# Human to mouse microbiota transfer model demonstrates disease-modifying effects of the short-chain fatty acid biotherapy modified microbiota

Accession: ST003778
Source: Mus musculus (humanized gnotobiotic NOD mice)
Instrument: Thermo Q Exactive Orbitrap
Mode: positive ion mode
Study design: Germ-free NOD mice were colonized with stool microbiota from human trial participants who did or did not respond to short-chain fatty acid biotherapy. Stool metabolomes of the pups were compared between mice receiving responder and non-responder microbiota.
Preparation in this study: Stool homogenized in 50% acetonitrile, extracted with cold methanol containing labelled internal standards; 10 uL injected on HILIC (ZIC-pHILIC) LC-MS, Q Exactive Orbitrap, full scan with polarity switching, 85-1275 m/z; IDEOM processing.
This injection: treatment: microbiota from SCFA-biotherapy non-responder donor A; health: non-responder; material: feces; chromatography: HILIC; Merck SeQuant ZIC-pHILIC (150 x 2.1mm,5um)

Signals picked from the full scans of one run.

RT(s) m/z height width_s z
292 424.2073 1.6e6 21 -
292 239.1647 1.5e6 7 -
292 310.1779 1.4e6 5 -
292 361.1770 1.4e6 20 -
292 390.2024 1.4e6 6 -
292 281.1753 1.4e6 20 -
292 361.1982 1.3e6 11 -
292 137.0964 1.2e6 7 -
293 302.2086 6.0e6 10 -
293 332.1826 4.4e6 6 -
293 639.3253 4.4e6 12 1
293 347.2434 3.6e6 9 -
293 334.1787 2.9e6 8 1
293 271.1662 2.2e6 13 -
293 376.1394 2.2e6 24 -
293 407.1825 2.1e6 14 -
293 340.1884 2.0e6 14 -
293 345.2277 1.8e6 21 -
293 347.1612 1.8e6 30 -
293 322.1781 1.7e6 15 -
293 400.2340 1.6e6 19 -
293 204.1236 1.6e6 8 -
293 389.1975 1.6e6 7 -
293 275.1615 1.4e6 14 -
293 350.1752 1.4e6 21 -
293 379.1873 1.2e6 57 -
293 378.2030 1.2e6 9 -
293 245.1387 1.2e6 12 -
293 437.1951 1.2e6 25 -
293 309.1818 3.0e6 24 -
293 425.2415 1.9e6 8 -
293 376.2331 1.8e6 9 -
293 298.1479 1.6e6 17 -
293 307.1905 1.6e6 10 -
293 320.1484 1.5e6 46 -
293 245.1502 1.5e6 90 -
293 317.1730 1.4e6 19 -
293 402.1554 1.3e6 13 -
293 331.1896 1.2e6 12 -
293 388.2339 1.2e6 11 -
294 378.2494 2.3e6 10 -
294 452.2405 1.6e6 10 -
294 535.2785 1.6e6 5 -
294 405.2026 1.6e6 10 -
294 491.2529 1.6e6 5 -
294 409.1977 1.3e6 12 -
295 257.1501 2.5e6 15 -
295 423.2235 1.6e6 14 -
295 488.2411 1.5e6 7 -
295 358.1986 1.4e6 7 -
295 395.3010 1.2e6 16 -
296 389.1717 3.0e6 16 -
296 395.1826 2.5e6 19 -
296 293.1500 2.0e6 38 -
296 518.2616 1.7e6 35 -
296 363.2387 1.6e6 12 -
296 467.2515 1.5e6 17 -
296 351.1928 1.4e6 18 -
296 418.1506 1.4e6 20 -
297 232.0974 3.3e6 19 -
297 378.1539 2.5e6 23 -
297 209.1177 2.3e6 14 -
297 389.2030 2.2e6 7 -
297 380.2646 1.9e6 15 -
297 335.1254 1.8e6 10 -
297 320.1638 1.5e6 14 -
297 501.2473 1.5e6 11 -
297 246.1240 1.2e6 10 -
298 359.2293 3.9e6 14 -
298 479.2145 3.2e6 19 -
298 269.1504 2.5e6 22 -
298 283.1291 2.2e6 36 -
298 240.0691 2.2e6 15 -
298 460.2552 2.1e6 14 -
298 366.2034 2.1e6 15 -
298 273.1453 2.0e6 12 -
298 434.1828 1.8e6 18 -
298 384.1647 1.8e6 16 -
298 491.1688 1.2e6 9 -
299 222.1129 2.7e6 32 -
299 380.1713 2.5e6 37 -
299 337.1770 2.3e6 29 -
299 296.1622 2.2e6 10 -
299 288.1929 2.2e6 16 -
299 307.1309 1.3e6 10 -
299 433.1989 1.2e6 21 -
300 239.1394 5.8e6 20 1
300 431.2180 2.7e6 25 -
300 318.2035 2.5e6 16 -
300 325.1402 2.0e6 15 -
300 273.1238 2.0e6 14 -
300 406.1499 1.9e6 34 -
300 373.3145 1.9e6 25 -
300 420.1672 1.9e6 39 -
300 309.1572 1.9e6 23 -
300 345.2124 1.7e6 11 -
300 402.2117 1.4e6 19 -
301 249.1267 4.0e6 13 -
301 188.1287 3.8e6 24 -
301 318.1671 2.0e6 19 -
301 333.1454 1.8e6 9 -
301 422.1829 1.6e6 59 -
301 404.1343 1.6e6 29 -
301 369.1674 1.5e6 17 -
301 234.1340 1.5e6 101 -
301 445.2645 1.4e6 21 -
301 375.1558 1.4e6 63 -
301 329.1511 1.4e6 13 -
301 242.1138 1.3e6 13 -
301 313.1402 1.2e6 17 -
301 396.2146 1.2e6 8 -
301 287.1977 1.2e6 20 -
302 450.1760 3.0e6 18 1
302 435.2253 2.9e6 11 -
302 352.1763 2.2e6 24 -
302 300.1572 1.9e6 23 -
302 298.1774 1.2e6 11 -
303 229.1550 3.8e6 114 -
303 450.2248 1.7e6 18 -
303 359.1817 1.6e6 83 -
303 435.1806 1.4e6 58 -
303 276.0872 1.2e6 8 -
303 506.2794 5.7e6 25 -
303 334.1278 2.9e6 24 -
303 394.1497 2.7e6 32 -
303 377.1919 2.2e6 24 -
303 332.1499 1.6e6 79 -
303 397.2082 1.4e6 15 -
303 305.1502 1.4e6 42 -
303 410.1816 1.3e6 39 -
303 343.1876 1.3e6 24 -
304 408.2132 2.5e6 24 -
304 232.1547 1.6e6 31 -
304 405.1684 1.6e6 12 -
304 367.1875 1.5e6 27 -
304 373.2746 1.4e6 27 -
304 303.1927 1.4e6 20 -
305 276.1811 1.4e6 25 -
305 330.2038 1.3e6 7 -
305 412.2092 1.2e6 19 -
306 217.1551 6.0e6 19 -
306 322.1266 4.3e6 102 -
306 195.1232 4.0e6 15 -
306 308.1489 3.3e6 78 -
306 366.1540 3.3e6 34 -
306 408.3116 2.7e6 25 -
306 111.0438 1.9e6 11 -
306 438.1769 1.7e6 35 -
306 507.2834 1.7e6 41 -
306 440.3611 1.4e6 65 -
306 465.2353 1.4e6 10 -
306 452.1927 1.3e6 15 -
306 447.1781 1.2e6 47 -
307 269.1750 4.9e6 25 -
307 367.1517 1.7e6 25 -
307 304.2123 1.6e6 17 -
307 374.3269 1.3e6 11 -
307 410.1445 1.2e6 32 -
307 261.1453 1.2e6 19 -
308 297.1814 6.0e6 26 -
308 210.1130 4.7e6 35 -
308 327.1547 3.5e6 33 -
308 314.1590 1.7e6 19 -
308 394.1967 1.6e6 15 -
308 336.1086 1.4e6 15 -
308 356.1700 1.4e6 33 -
308 291.1338 1.2e6 19 -
309 353.1716 2.4e6 32 -
309 393.1674 1.7e6 25 -
309 254.1142 1.7e6 30 -
309 403.1864 1.6e6 9 -
309 254.1505 1.5e6 26 -
309 436.1616 1.4e6 32 -
309 288.2901 1.3e6 25 -
309 312.1593 1.3e6 11 -
310 309.0863 4.5e6 50 -
310 274.1767 1.5e6 57 -
310 259.1292 1.5e6 42 -
310 276.1449 1.4e6 54 -
310 259.0749 1.4e6 20 -
310 409.1650 1.4e6 37 -
311 365.1715 1.9e6 30 -
311 278.1966 1.8e6 26 -
311 324.1077 1.4e6 30 -
311 398.1819 1.2e6 15 -
312 323.1605 2.6e6 84 -
312 304.1183 2.0e6 26 -
312 441.2031 1.9e6 13 -
312 423.1784 1.8e6 9 -
312 379.1519 1.6e6 78 -
312 468.1866 1.6e6 38 -
312 301.1402 1.6e6 18 -
312 310.1648 1.5e6 25 -
312 278.1386 1.5e6 59 -
312 426.2622 1.5e6 25 -
312 362.1608 1.4e6 7 -
312 209.1541 1.3e6 37 -
313 295.1657 6.1e6 62 -
313 335.1606 3.8e6 26 -
313 321.1456 2.5e6 31 -
